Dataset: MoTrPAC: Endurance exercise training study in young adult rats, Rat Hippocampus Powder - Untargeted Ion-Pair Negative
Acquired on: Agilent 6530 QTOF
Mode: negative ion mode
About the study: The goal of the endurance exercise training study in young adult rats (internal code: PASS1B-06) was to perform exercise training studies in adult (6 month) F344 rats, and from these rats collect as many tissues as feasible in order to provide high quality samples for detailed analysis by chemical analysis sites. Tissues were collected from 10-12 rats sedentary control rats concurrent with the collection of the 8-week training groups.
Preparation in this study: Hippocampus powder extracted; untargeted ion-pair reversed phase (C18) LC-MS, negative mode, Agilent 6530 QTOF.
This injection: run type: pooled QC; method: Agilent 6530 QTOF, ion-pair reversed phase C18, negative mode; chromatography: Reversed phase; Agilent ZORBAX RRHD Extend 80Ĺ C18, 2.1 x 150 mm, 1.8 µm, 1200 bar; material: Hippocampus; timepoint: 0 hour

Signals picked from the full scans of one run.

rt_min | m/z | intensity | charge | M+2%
13.47 | 458.240 | 2.1e3 | - | -
13.47 | 639.026 | 1.9e3 | - | -
13.47 | 647.030 | 1.8e3 | - | -
13.47 | 885.061 | 1.8e3 | - | -
13.47 | 871.049 | 1.8e3 | - | -
13.47 | 631.032 | 1.8e3 | - | -
13.47 | 702.036 | 1.7e3 | - | -
13.47 | 599.014 | 1.6e3 | - | -
13.47 | 718.043 | 1.6e3 | - | -
13.47 | 891.061 | 1.6e3 | - | -
13.47 | 802.050 | 1.5e3 | - | -
13.47 | 591.024 | 1.3e3 | - | -
13.47 | 860.056 | 1.3e3 | - | -
13.47 | 573.023 | 1.3e3 | - | -
13.47 | 620.028 | 1.2e3 | - | -
13.47 | 614.028 | 1.2e3 | - | -
13.47 | 549.024 | 1.2e3 | - | -
13.47 | 852.044 | 1.1e3 | - | -
13.49 | 755.044 | 2.8e3 | - | -
13.49 | 697.039 | 2.7e3 | - | -
13.49 | 707.038 | 2.6e3 | - | -
13.49 | 803.052 | 2.6e3 | 1 | 106
13.49 | 849.054 | 2.5e3 | - | -
13.49 | 837.051 | 2.5e3 | - | -
13.49 | 785.042 | 2.5e3 | - | -
13.49 | 705.038 | 2.4e3 | - | -
13.49 | 681.026 | 2.4e3 | 1 | -
13.49 | 659.040 | 2.4e3 | - | -
13.49 | 781.046 | 2.4e3 | 1 | -
13.49 | 677.036 | 2.3e3 | - | -
13.49 | 701.042 | 2.2e3 | - | -
13.49 | 723.036 | 2.2e3 | - | -
13.49 | 327.196 | 2.0e3 | - | -
13.49 | 652.037 | 1.8e3 | - | -
13.49 | 877.055 | 1.6e3 | - | -
13.49 | 790.045 | 1.5e3 | - | -
13.49 | 764.057 | 1.4e3 | - | -
13.49 | 676.042 | 1.4e3 | - | -
13.49 | 923.057 | 1.4e3 | - | -
13.49 | 628.038 | 1.3e3 | - | -
13.49 | 945.067 | 1.2e3 | - | -
13.49 | 949.054 | 1.2e3 | - | -
13.49 | 598.027 | 1.0e3 | - | -
13.50 | 241.145 | 3.5e3 | - | -
13.50 | 771.044 | 2.9e3 | - | -
13.50 | 807.051 | 2.6e3 | - | -
13.50 | 723.042 | 2.6e3 | - | -
13.50 | 777.040 | 2.6e3 | - | -
13.50 | 823.055 | 2.6e3 | - | -
13.50 | 821.044 | 2.4e3 | - | -
13.50 | 819.050 | 2.2e3 | - | -
13.50 | 785.052 | 2.2e3 | 1 | -
13.50 | 657.034 | 2.2e3 | - | -
13.50 | 323.148 | 2.0e3 | - | -
13.50 | 855.047 | 2.0e3 | - | -
13.50 | 774.044 | 1.9e3 | - | -
13.50 | 617.019 | 1.7e3 | - | -
13.50 | 599.027 | 1.7e3 | - | -
13.50 | 722.043 | 1.7e3 | - | -
13.50 | 913.058 | 1.6e3 | - | -
13.50 | 881.059 | 1.6e3 | - | -
13.50 | 577.028 | 1.6e3 | - | -
13.50 | 925.063 | 1.5e3 | - | -
13.50 | 609.026 | 1.5e3 | - | -
13.50 | 846.063 | 1.5e3 | - | -
13.50 | 762.045 | 1.4e3 | - | -
13.50 | 646.037 | 1.3e3 | - | -
13.50 | 854.048 | 1.2e3 | - | -
13.50 | 888.056 | 1.2e3 | - | -
13.52 | 326.122 | 3.6e3 | - | -
13.52 | 733.040 | 3.4e3 | 1 | -
13.52 | 743.045 | 2.5e3 | - | -
13.52 | 688.027 | 2.4e3 | - | -
13.52 | 857.056 | 2.0e3 | - | -
13.52 | 857.972 | 1.9e3 | - | -
13.52 | 649.034 | 1.9e3 | - | -
13.52 | 699.035 | 1.7e3 | - | -
13.52 | 1027.924 | 1.5e3 | - | -
13.52 | 903.064 | 1.5e3 | 1 | -
13.52 | 818.055 | 1.4e3 | - | -
13.52 | 908.064 | 1.3e3 | - | -
13.52 | 704.043 | 1.3e3 | - | -
13.52 | 594.111 | 1.1e3 | - | -
13.52 | 928.063 | 1.0e3 | - | -
13.54 | 823.045 | 2.6e3 | - | -
13.54 | 651.034 | 2.6e3 | - | -
13.54 | 825.049 | 2.5e3 | - | -
13.54 | 753.046 | 2.3e3 | - | -
13.54 | 827.052 | 2.3e3 | - | -
13.54 | 633.030 | 2.2e3 | - | -
13.54 | 685.040 | 2.2e3 | - | -
13.54 | 865.063 | 2.2e3 | - | -
13.54 | 411.100 | 2.0e3 | - | -
13.54 | 796.051 | 1.9e3 | - | -
13.54 | 1112.902 | 1.8e3 | - | -
13.54 | 875.058 | 1.8e3 | - | -
13.54 | 895.061 | 1.8e3 | - | -
13.54 | 784.051 | 1.6e3 | - | -
13.54 | 690.050 | 1.6e3 | - | -
13.54 | 848.062 | 1.6e3 | - | -
13.54 | 678.035 | 1.6e3 | - | -
13.54 | 915.064 | 1.6e3 | - | -
13.54 | 942.951 | 1.6e3 | - | -
13.54 | 115.921 | 1.4e3 | - | -
13.54 | 955.068 | 1.4e3 | - | -
13.54 | 758.048 | 1.4e3 | - | -
13.54 | 668.042 | 1.3e3 | - | -
13.54 | 850.056 | 1.2e3 | - | -
13.54 | 662.031 | 1.2e3 | - | -
13.54 | 658.048 | 1.2e3 | - | -
13.54 | 496.078 | 1.2e3 | - | -
13.55 | 789.047 | 3.6e3 | - | -
13.55 | 751.038 | 3.1e3 | 1 | -
13.55 | 725.039 | 3.1e3 | - | -
13.55 | 787.048 | 2.7e3 | - | -
13.55 | 813.052 | 2.3e3 | - | -
13.55 | 845.055 | 2.3e3 | - | -
13.55 | 737.047 | 2.2e3 | 1 | -
13.55 | 897.049 | 2.0e3 | - | -
13.55 | 831.055 | 1.9e3 | - | -
13.55 | 518.061 | 1.7e3 | - | -
13.55 | 856.059 | 1.6e3 | - | -
13.55 | 664.024 | 1.6e3 | - | -
13.55 | 635.029 | 1.5e3 | - | -
13.55 | 712.049 | 1.5e3 | - | -
13.55 | 899.049 | 1.5e3 | 1 | -
13.55 | 864.058 | 1.4e3 | - | -
13.55 | 816.053 | 1.4e3 | - | -
13.55 | 917.050 | 1.4e3 | - | -
13.55 | 1197.878 | 1.3e3 | - | -
13.57 | 721.043 | 2.5e3 | - | -
13.57 | 749.041 | 2.4e3 | - | -
13.57 | 731.030 | 2.4e3 | - | -
13.57 | 695.035 | 2.3e3 | - | -
13.57 | 843.053 | 2.2e3 | - | -
13.57 | 724.045 | 2.0e3 | - | -
13.57 | 510.131 | 1.9e3 | - | -
13.57 | 617.086 | 1.7e3 | - | -
13.57 | 764.044 | 1.5e3 | - | -
13.57 | 597.016 | 1.4e3 | - | -
13.57 | 708.033 | 1.4e3 | - | -
13.57 | 734.057 | 1.3e3 | - | -
13.57 | 878.064 | 1.1e3 | - | -
13.57 | 575.025 | 1.1e3 | - | -
13.59 | 811.051 | 2.8e3 | - | -
13.59 | 791.046 | 2.7e3 | - | -
13.59 | 765.043 | 2.5e3 | - | -
13.59 | 775.041 | 2.5e3 | - | -
13.59 | 783.047 | 2.5e3 | - | -
13.59 | 839.052 | 2.5e3 | - | -
13.59 | 829.055 | 2.4e3 | - | -
13.59 | 709.038 | 2.3e3 | - | -
13.59 | 532.112 | 1.9e3 | - | -
13.59 | 730.039 | 1.8e3 | - | -
13.59 | 748.046 | 1.7e3 | - | -
13.59 | 889.062 | 1.6e3 | - | -
13.59 | 674.040 | 1.3e3 | - | -
13.59 | 664.033 | 1.3e3 | - | -
13.59 | 666.046 | 1.1e3 | - | -
13.59 | 616.028 | 1.1e3 | - | -
13.59 | 918.071 | 1.0e3 | - | -
13.60 | 715.037 | 3.2e3 | 1 | 71
13.60 | 809.045 | 2.7e3 | - | -
13.60 | 795.048 | 2.7e3 | - | -
13.60 | 449.150 | 2.1e3 | - | -
13.60 | 762.056 | 1.9e3 | - | -
13.60 | 772.050 | 1.5e3 | - | -
13.60 | 838.053 | 1.5e3 | - | -
13.60 | 828.052 | 1.5e3 | - | -
13.60 | 656.034 | 1.3e3 | - | -
13.60 | 660.040 | 1.2e3 | - | -
13.60 | 886.060 | 1.1e3 | - | -
13.62 | 637.025 | 2.2e3 | 1 | -
13.62 | 867.061 | 1.7e3 | - | -
13.62 | 648.036 | 1.3e3 | - | -
13.62 | 571.021 | 1.2e3 | - | -
13.64 | 445.202 | 2.6e3 | - | -
13.64 | 711.040 | 2.6e3 | 1 | 103
13.64 | 830.058 | 1.7e3 | - | -
13.64 | 800.066 | 1.6e3 | - | -
13.64 | 812.051 | 1.5e3 | - | -
13.64 | 866.073 | 1.4e3 | - | -
13.65 | 763.036 | 2.5e3 | - | -
13.65 | 767.038 | 2.4e3 | - | -
13.65 | 801.048 | 2.3e3 | - | -
13.65 | 754.047 | 1.7e3 | - | -
13.65 | 710.043 | 1.5e3 | - | -
13.65 | 696.048 | 1.3e3 | - | -
13.65 | 700.048 | 1.1e3 | - | -
13.65 | 670.027 | 1.0e3 | - | -
13.67 | 362.159 | 3.0e3 | - | -
13.67 | 277.180 | 2.6e3 | - | -
13.67 | 805.053 | 2.4e3 | - | -
13.67 | 847.055 | 2.3e3 | - | -
13.67 | 853.049 | 2.3e3 | - | -
13.67 | 693.029 | 2.1e3 | - | -
13.67 | 835.049 | 2.1e3 | - | -
13.67 | 841.055 | 2.1e3 | 1 | -
13.67 | 806.056 | 2.0e3 | - | -
13.67 | 677.035 | 1.8e3 | - | -
13.67 | 756.048 | 1.6e3 | - | -
13.67 | 786.053 | 1.6e3 | - | -
13.67 | 659.020 | 1.3e3 | - | -
13.67 | 921.064 | 1.3e3 | 1 | -
13.67 | 899.062 | 1.2e3 | - | -
13.67 | 933.059 | 1.1e3 | - | -
13.69 | 705.036 | 2.1e3 | - | -
13.69 | 359.184 | 1.9e3 | - | -
13.69 | 726.044 | 1.7e3 | - | -
13.69 | 752.054 | 1.7e3 | - | -
13.69 | 649.022 | 1.6e3 | - | -
13.69 | 780.047 | 1.6e3 | - | -
13.69 | 607.027 | 1.5e3 | - | -
13.69 | 444.161 | 1.3e3 | - | -
13.69 | 698.034 | 1.3e3 | - | -
13.69 | 864.049 | 1.2e3 | - | -
13.69 | 700.035 | 1.2e3 | - | -
13.69 | 430.291 | 1.1e3 | - | -
13.70 | 747.040 | 2.6e3 | - | -
13.70 | 797.052 | 2.5e3 | - | -
13.70 | 847.065 | 2.0e3 | - | -
13.70 | 685.026 | 2.0e3 | - | -
13.70 | 836.061 | 1.8e3 | - | -
13.70 | 673.028 | 1.7e3 | - | -
13.70 | 671.040 | 1.6e3 | - | -
13.70 | 850.065 | 1.5e3 | - | -
13.70 | 720.037 | 1.5e3 | - | -
13.70 | 888.068 | 1.4e3 | - | -
13.70 | 870.069 | 1.3e3 | - | -
13.70 | 844.069 | 1.3e3 | - | -
13.72 | 731.035 | 2.1e3 | - | -
13.72 | 865.058 | 2.0e3 | - | -
13.72 | 794.048 | 1.8e3 | - | -
13.72 | 728.043 | 1.8e3 | - | -
13.72 | 782.056 | 1.8e3 | - | -
13.72 | 653.029 | 1.7e3 | - | -
13.72 | 860.070 | 1.5e3 | - | -
13.72 | 913.064 | 1.5e3 | 1 | -
13.72 | 830.067 | 1.4e3 | - | -
13.72 | 902.067 | 1.2e3 | - | -
13.72 | 862.069 | 1.2e3 | - | -
13.72 | 894.069 | 1.1e3 | - | -
13.74 | 821.053 | 2.2e3 | - | -
13.74 | 807.046 | 2.1e3 | 1 | -
13.74 | 729.035 | 1.9e3 | - | -
13.74 | 824.051 | 1.9e3 | - | -
13.74 | 834.054 | 1.9e3 | - | -
13.74 | 816.058 | 1.6e3 | - | -
13.74 | 706.043 | 1.6e3 | - | -
13.74 | 738.048 | 1.3e3 | - | -
13.74 | 623.013 | 1.3e3 | - | -
13.74 | 872.056 | 1.3e3 | - | -
13.74 | 912.062 | 1.3e3 | - | -
13.74 | 627.020 | 1.2e3 | - | -
13.74 | 846.071 | 1.2e3 | - | -
13.74 | 908.081 | 1.2e3 | - | -
13.74 | 900.066 | 1.2e3 | - | -
13.74 | 635.018 | 1.2e3 | - | -
13.74 | 684.032 | 1.1e3 | - | -
13.75 | 757.524 | 4.0e3 | 1 | -
13.75 | 869.066 | 1.8e3 | - | -
13.75 | 885.068 | 1.6e3 | 1 | -
13.75 | 874.057 | 1.5e3 | - | -
13.75 | 762.037 | 1.5e3 | - | -
13.75 | 567.389 | 1.5e3 | - | -
13.75 | 774.051 | 1.4e3 | - | -
13.75 | 696.036 | 1.3e3 | - | -
13.75 | 925.648 | 1.3e3 | - | -
13.75 | 641.024 | 1.1e3 | - | -
13.77 | 838.543 | 4.6e3 | 1 | -
13.77 | 525.343 | 3.7e3 | - | -
13.77 | 782.481 | 3.0e3 | 1 | -
13.77 | 796.496 | 2.5e3 | 1 | -
13.77 | 743.031 | 2.3e3 | - | -
13.77 | 995.658 | 2.2e3 | 1 | -
13.77 | 767.050 | 2.1e3 | - | -
13.77 | 835.567 | 1.9e3 | 1 | -
13.77 | 776.048 | 1.6e3 | - | -
13.77 | 854.060 | 1.5e3 | - | -
13.77 | 703.365 | 1.5e3 | - | -
13.77 | 882.060 | 1.5e3 | - | -
13.77 | 898.072 | 1.4e3 | - | -
13.77 | 692.045 | 1.4e3 | - | -
13.77 | 554.005 | 1.3e3 | - | -
13.77 | 793.523 | 1.3e3 | - | -
13.77 | 925.067 | 1.2e3 | 1 | -
13.77 | 928.067 | 1.2e3 | - | -
13.77 | 712.411 | 1.2e3 | - | -
13.77 | 597.022 | 1.1e3 | - | -
13.77 | 486.258 | 1.1e3 | - | -
13.77 | 625.019 | 1.0e3 | - | -
13.79 | 141.017 | 4.9e3 | - | -
13.79 | 656.831 | 3.5e3 | - | -
13.79 | 401.899 | 3.2e3 | - | -
13.79 | 779.046 | 3.1e3 | - | -
13.79 | 655.020 | 1.9e3 | - | -
13.79 | 643.029 | 1.8e3 | - | -
13.79 | 817.056 | 1.7e3 | - | -
13.79 | 707.026 | 1.7e3 | - | -
13.79 | 838.064 | 1.5e3 | - | -
13.79 | 619.019 | 1.4e3 | - | -
13.79 | 730.049 | 1.4e3 | - | -
13.79 | 832.593 | 1.2e3 | - | -
13.79 | 905.050 | 1.1e3 | - | -
13.80 | 868.065 | 2.3e3 | - | -
13.80 | 770.045 | 1.9e3 | - | -
13.80 | 695.024 | 1.8e3 | - | -
13.80 | 683.031 | 1.8e3 | - | -
13.80 | 820.049 | 1.7e3 | - | -
13.80 | 814.056 | 1.6e3 | - | -
13.80 | 804.058 | 1.6e3 | - | -
13.80 | 844.056 | 1.5e3 | - | -
13.80 | 876.063 | 1.5e3 | - | -
13.80 | 804.527 | 1.5e3 | - | -
13.80 | 855.069 | 1.4e3 | - | -
13.80 | 722.041 | 1.4e3 | - | -
13.80 | 904.065 | 1.2e3 | - | -
13.80 | 879.046 | 1.0e3 | - | -
13.82 | 760.041 | 1.9e3 | - | -
13.82 | 691.034 | 1.7e3 | - | -
13.82 | 665.023 | 1.5e3 | 1 | -
13.82 | 832.054 | 1.5e3 | - | -
13.82 | 862.078 | 1.3e3 | - | -
13.82 | 903.066 | 1.2e3 | - | -
13.84 | 797.041 | 2.3e3 | 1 | -
13.84 | 779.039 | 2.0e3 | - | -
13.84 | 822.060 | 1.7e3 | - | -
13.84 | 771.039 | 1.7e3 | - | -
13.84 | 764.036 | 1.7e3 | - | -
13.84 | 750.058 | 1.6e3 | - | -
13.84 | 756.060 | 1.5e3 | - | -
13.84 | 880.069 | 1.3e3 | - | -
13.84 | 1040.037 | 1.2e3 | - | -
13.84 | 718.026 | 1.2e3 | - | -
13.84 | 934.079 | 1.1e3 | - | -
13.85 | 496.306 | 2.2e3 | - | -
13.85 | 766.053 | 2.0e3 | - | -
13.85 | 792.049 | 1.7e3 | - | -
13.85 | 810.053 | 1.5e3 | - | -
13.85 | 758.044 | 1.5e3 | - | -
13.85 | 902.049 | 1.3e3 | - | -
13.85 | 63.993 | 1.3e3 | - | -
13.85 | 852.061 | 1.2e3 | - | -
13.87 | 788.056 | 1.6e3 | - | -
13.87 | 798.063 | 1.6e3 | - | -
13.87 | 796.054 | 1.5e3 | - | -
13.87 | 840.065 | 1.4e3 | - | -
13.87 | 818.057 | 1.4e3 | - | -
13.87 | 838.068 | 1.4e3 | - | -
13.87 | 551.327 | 1.4e3 | - | -
13.87 | 860.059 | 1.3e3 | - | -
13.87 | 906.076 | 1.2e3 | - | -
13.87 | 697.036 | 1.1e3 | - | -
13.87 | 593.018 | 1.1e3 | - | -
13.89 | 743.041 | 1.8e3 | - | -
13.89 | 763.043 | 1.6e3 | - | -
13.89 | 824.063 | 1.5e3 | - | -
13.89 | 830.058 | 1.3e3 | - | -
13.89 | 842.048 | 1.3e3 | - | -
13.89 | 514.361 | 1.2e3 | - | -
13.89 | 680.034 | 1.2e3 | - | -
13.89 | 651.019 | 1.2e3 | - | -
13.89 | 551.025 | 1.1e3 | - | -
13.89 | 647.011 | 1.1e3 | - | -
13.89 | 877.043 | 1.1e3 | - | -
13.89 | 916.080 | 1.1e3 | - | -
13.90 | 367.213 | 3.8e3 | - | -
13.90 | 719.021 | 1.6e3 | - | -
13.90 | 801.059 | 1.4e3 | - | -
13.90 | 800.052 | 1.3e3 | - | -
13.90 | 878.069 | 1.2e3 | - | -
13.90 | 730.037 | 1.2e3 | - | -
13.90 | 892.072 | 1.2e3 | - | -
13.92 | 847.045 | 1.5e3 | - | -
13.92 | 834.047 | 1.4e3 | - | -
13.92 | 474.223 | 1.3e3 | - | -
13.92 | 689.018 | 1.2e3 | - | -
13.92 | 825.038 | 1.1e3 | - | -
13.92 | 742.037 | 1.0e3 | - | -
13.94 | 1123.011 | 1.9e3 | - | -
13.94 | 777.020 | 1.4e3 | - | -
13.94 | 890.065 | 1.3e3 | - | -
13.94 | 886.070 | 1.2e3 | - | -
13.94 | 858.052 | 1.2e3 | - | -
13.94 | 1155.063 | 1.0e3 | - | -
13.95 | 468.253 | 1.7e3 | - | -
13.95 | 895.057 | 1.2e3 | - | -
13.95 | 655.005 | 1.1e3 | - | -
13.95 | 997.043 | 1.1e3 | - | -
13.95 | 546.270 | 1.0e3 | - | -
13.97 | 729.041 | 1.4e3 | - | -
13.97 | 1085.063 | 1.3e3 | - | -
13.97 | 701.022 | 1.3e3 | - | -
13.97 | 845.054 | 1.1e3 | - | -
13.97 | 832.050 | 1.0e3 | - | -
13.99 | 473.220 | 2.9e3 | - | -
13.99 | 411.250 | 2.7e3 | - | -
13.99 | 1099.048 | 1.5e3 | - | -
13.99 | 817.042 | 1.3e3 | - | -
13.99 | 1053.055 | 1.2e3 | - | -
